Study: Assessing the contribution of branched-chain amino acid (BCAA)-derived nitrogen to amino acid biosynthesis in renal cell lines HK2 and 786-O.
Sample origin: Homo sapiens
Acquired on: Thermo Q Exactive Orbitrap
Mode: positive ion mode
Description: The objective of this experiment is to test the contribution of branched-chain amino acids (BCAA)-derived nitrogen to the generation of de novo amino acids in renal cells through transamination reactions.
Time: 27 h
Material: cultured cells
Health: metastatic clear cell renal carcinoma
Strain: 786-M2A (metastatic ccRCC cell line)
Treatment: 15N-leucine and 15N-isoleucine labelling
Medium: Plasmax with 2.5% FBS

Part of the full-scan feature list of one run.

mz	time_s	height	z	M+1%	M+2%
102.091	429	1.9e6	-	-	-
182.081	431	3.8e7	1	9	-
136.075	431	7.8e6	1	8	-
165.054	431	7.2e6	1	9	-
104.070	431	4.0e6	-	-	-
123.044	431	2.1e6	1	8	-
162.170	431	1.7e6	1	8	-
162.126	431	1.4e6	-	-	-
147.044	431	1.2e6	-	-	-
239.138	432	5.0e6	1	14	-
122.081	432	1.4e6	-	-	-
162.097	432	1.3e6	-	-	-
162.058	432	1.2e6	-	-	-
116.070	433	2.5e7	1	7	2
162.119	433	6.1e6	-	-	-
83.060	433	2.5e6	-	-	-
162.056	433	2.3e6	1	11	-
117.067	433	2.3e6	-	-	-
170.092	433	1.8e6	-	-	-
162.101	433	1.5e6	1	18	-
162.099	433	1.5e6	-	-	-
162.112	436	1.1e9	1	7	1
163.109	437	3.9e6	1	9	-
162.106	438	1.1e7	-	-	-
102.091	438	1.9e6	-	-	-
162.167	440	2.2e6	-	-	-
162.132	441	3.4e6	-	-	-
124.087	441	2.1e6	-	-	-
84.044	441	1.4e6	-	-	-
114.091	442	2.5e6	-	-	-
101.071	442	1.7e6	-	-	-
117.067	443	1.9e6	-	-	-
146.117	445	1.9e6	1	12	-
114.091	447	2.7e6	-	-	-
162.093	449	1.7e6	-	-	-
111.066	450	1.5e6	-	-	-
101.071	451	1.6e6	-	-	-
83.060	453	2.2e6	-	-	-
104.070	456	9.0e6	-	-	-
261.120	458	1.2e6	1	11	-
101.071	459	1.6e6	-	-	-
141.113	459	1.4e6	-	-	-
83.060	464	2.2e6	-	-	-
104.070	465	1.3e7	1	4	-
205.068	465	1.1e7	1	6	1
141.113	465	1.3e6	-	-	-
141.113	479	1.3e6	-	-	-
83.060	480	2.1e6	-	-	-
247.057	483	1.9e6	1	7	-
175.107	487	1.2e6	1	8	-
104.070	492	7.6e6	-	-	-
83.060	492	1.9e6	-	-	-
100.112	492	1.3e6	-	-	-
101.071	493	1.6e6	-	-	-
101.071	498	1.6e6	-	-	-
114.091	502	3.0e6	-	-	-
83.060	503	2.1e6	1	7	-
141.113	505	1.4e6	1	9	-
83.060	510	2.1e6	-	-	-
101.071	512	1.7e6	-	-	-
141.113	512	1.5e6	-	-	-
128.953	512	1.3e6	-	-	-
83.060	515	1.9e6	-	-	-
111.066	522	2.2e6	-	-	-
141.113	522	1.5e6	-	-	-
203.052	522	1.5e6	-	-	-
83.060	524	2.3e6	-	-	-
101.071	527	1.6e6	-	-	-
262.128	529	2.4e6	1	15	-
120.065	531	3.0e7	1	4	1
102.055	532	4.2e6	1	5	-
216.066	532	2.4e6	1	8	-
111.117	532	1.2e6	-	-	-
234.076	534	2.6e7	1	7	4
250.050	534	1.5e6	1	11	10
114.091	535	2.7e6	1	8	-
83.060	535	2.1e6	-	-	-
128.017	535	1.5e6	-	-	-
194.084	536	8.6e6	1	8	5
213.098	536	4.4e6	1	11	5
214.090	536	2.7e6	1	9	-
167.048	537	3.2e6	1	6	7
101.071	539	1.4e6	-	-	-
104.070	540	1.1e7	-	-	-
212.094	541	6.1e7	-	-	-
126.022	541	4.8e7	1	0	5
167.048	541	4.1e6	1	5	5
349.117	541	3.9e6	1	6	-
251.036	541	1.7e6	-	-	-
146.165	541	1.6e6	-	-	-
171.112	542	9.6e6	1	9	-
190.107	542	5.3e6	1	9	-
146.980	542	4.4e6	-	-	-
111.066	542	2.1e6	-	-	-
148.003	542	1.9e6	-	-	-
101.071	545	1.4e6	-	-	-
156.076	550	2.1e6	-	-	-
104.070	553	1.0e7	-	-	-
114.091	553	2.7e6	-	-	-
132.065	554	2.0e7	1	5	1
